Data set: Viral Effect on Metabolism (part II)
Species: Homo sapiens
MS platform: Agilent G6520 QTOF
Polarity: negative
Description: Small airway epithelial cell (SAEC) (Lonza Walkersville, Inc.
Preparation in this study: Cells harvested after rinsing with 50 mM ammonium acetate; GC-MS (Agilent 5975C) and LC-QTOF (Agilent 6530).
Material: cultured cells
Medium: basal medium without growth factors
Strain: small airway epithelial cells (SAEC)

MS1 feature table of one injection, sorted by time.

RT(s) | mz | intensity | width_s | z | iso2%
1468 | 260.919 | 1.7e3 | 139 | - | -
1468 | 137.936 | 1.6e3 | 138 | - | -
1469 | 414.872 | 2.3e3 | 131 | - | -
1469 | 398.862 | 2.3e3 | 112 | - | -
1469 | 281.248 | 1.7e3 | 6 | - | -
1469 | 253.216 | 1.7e3 | 13 | - | -
1469 | 449.289 | 1.7e3 | 38 | - | -
1469 | 337.234 | 1.6e3 | 57 | - | -
1469 | 196.993 | 1.5e3 | 189 | - | -
1469 | 241.218 | 1.5e3 | 20 | - | -
1469 | 325.184 | 1.2e3 | 7 | - | -
1469 | 691.974 | 1.2e3 | 28 | - | -
1470 | 121.130 | 1.3e3 | 27 | - | -
1471 | 254.956 | 1.1e3 | 77 | - | -
1473 | 325.023 | 1.1e3 | 51 | - | -
1474 | 416.269 | 2.3e3 | 41 | - | -
1474 | 439.874 | 1.2e3 | 59 | - | -
1475 | 408.280 | 1.7e3 | 52 | - | -
1475 | 188.937 | 1.2e3 | 11 | - | -
1475 | 441.869 | 1.1e3 | 24 | - | -
1476 | 432.265 | 1.2e3 | 33 | - | -
1476 | 196.910 | 1.2e3 | 17 | - | -
1476 | 195.939 | 1.0e3 | 81 | - | -
1477 | 253.070 | 1.9e3 | 43 | - | -
1477 | 330.997 | 1.6e3 | 132 | - | -
1477 | 578.815 | 1.1e3 | 126 | - | -
1478 | 192.069 | 1.2e3 | 58 | - | -
1478 | 155.061 | 1.2e3 | 163 | - | -
1478 | 475.301 | 1.1e3 | 24 | - | -
1479 | 168.966 | 1.2e3 | 11 | - | -
1480 | 288.911 | 2.3e3 | 24 | - | -
1480 | 476.336 | 1.3e3 | 7 | - | -
1481 | 311.901 | 1.2e3 | 47 | - | -
1482 | 249.027 | 2.0e3 | 5 | - | -
1482 | 215.035 | 1.0e3 | 35 | - | -
1483 | 132.996 | 1.2e3 | 49 | - | -
1484 | 780.027 | 1.3e3 | 298 | - | -
1485 | 412.824 | 1.7e3 | 55 | - | -
1486 | 174.059 | 2.1e3 | 283 | - | -
1487 | 288.912 | 2.1e3 | 14 | - | -
1487 | 270.881 | 1.7e3 | 128 | - | -
1487 | 168.964 | 1.3e3 | 7 | - | -
1489 | 186.975 | 3.0e3 | 130 | - | -
1489 | 1062.019 | 1.3e3 | 93 | - | -
1490 | 233.924 | 3.9e3 | 143 | - | -
1490 | 192.903 | 2.5e3 | 167 | - | -
1490 | 325.020 | 1.4e3 | 9 | - | -
1491 | 255.024 | 1.3e3 | 17 | - | -
1491 | 260.920 | 1.3e3 | 8 | - | -
1492 | 473.276 | 1.2e3 | 11 | 1 | -
1492 | 591.335 | 1.1e3 | 46 | - | -
1493 | 335.901 | 4.0e3 | 168 | - | -
1493 | 459.311 | 1.5e3 | 62 | - | -
1494 | 274.881 | 2.3e3 | 143 | - | -
1494 | 294.890 | 1.9e3 | 140 | - | -
1495 | 352.857 | 2.5e3 | 107 | - | -
1495 | 456.830 | 1.7e3 | 129 | - | -
1495 | 205.054 | 1.3e3 | 25 | - | -
1496 | 176.930 | 2.8e3 | 237 | - | -
1496 | 254.905 | 1.6e3 | 45 | - | -
1496 | 447.273 | 1.4e3 | 5 | - | -
1496 | 345.013 | 1.4e3 | 68 | - | -
1496 | 196.993 | 1.3e3 | 25 | - | -
1497 | 312.987 | 2.1e3 | 100 | - | -
1497 | 534.807 | 1.8e3 | 117 | - | -
1497 | 395.867 | 1.7e3 | 13 | - | -
1497 | 476.333 | 1.2e3 | 12 | - | -
1497 | 260.917 | 1.2e3 | 5 | - | -
1497 | 473.844 | 1.1e3 | 138 | - | -
1500 | 474.867 | 3.7e3 | 6 | 1 | -
1500 | 176.942 | 2.1e3 | 6 | - | -
1500 | 122.976 | 1.6e3 | 6 | - | -
1500 | 461.313 | 1.0e3 | 6 | - | -
1501 | 122.041 | 4.0e3 | 6 | - | -
1501 | 210.933 | 3.5e3 | 6 | - | -
1501 | 257.940 | 2.5e3 | 6 | - | -
1501 | 271.045 | 2.3e3 | 6 | - | -
1501 | 306.094 | 2.0e3 | 5 | - | -
1501 | 390.275 | 1.8e3 | 6 | - | -
1501 | 270.895 | 1.6e3 | 5 | - | -
1501 | 434.991 | 1.6e3 | 6 | - | -
1501 | 456.855 | 1.5e3 | 6 | 1 | -
1501 | 331.018 | 1.4e3 | 5 | - | -
1501 | 380.921 | 1.2e3 | 6 | - | -
1502 | 247.071 | 3.7e3 | 6 | - | -
1502 | 233.939 | 3.5e3 | 5 | - | -
1502 | 449.312 | 1.8e3 | 6 | - | -
1502 | 134.982 | 1.8e3 | 5 | - | -
1502 | 294.908 | 1.8e3 | 5 | - | -
1502 | 432.288 | 1.1e3 | 6 | - | -
1503 | 208.948 | 3.0e3 | 5 | - | -
1503 | 440.896 | 2.4e3 | 5 | 1 | -
1503 | 249.040 | 2.2e3 | 6 | - | -
1503 | 416.292 | 2.2e3 | 6 | - | -
1503 | 253.085 | 2.1e3 | 6 | - | -
1503 | 534.834 | 1.9e3 | 6 | - | -
1503 | 98.959 | 1.8e3 | 6 | - | -
1503 | 255.039 | 1.5e3 | 6 | - | -
1503 | 325.044 | 1.2e3 | 5 | - | -
1504 | 293.907 | 2.1e3 | 6 | - | -
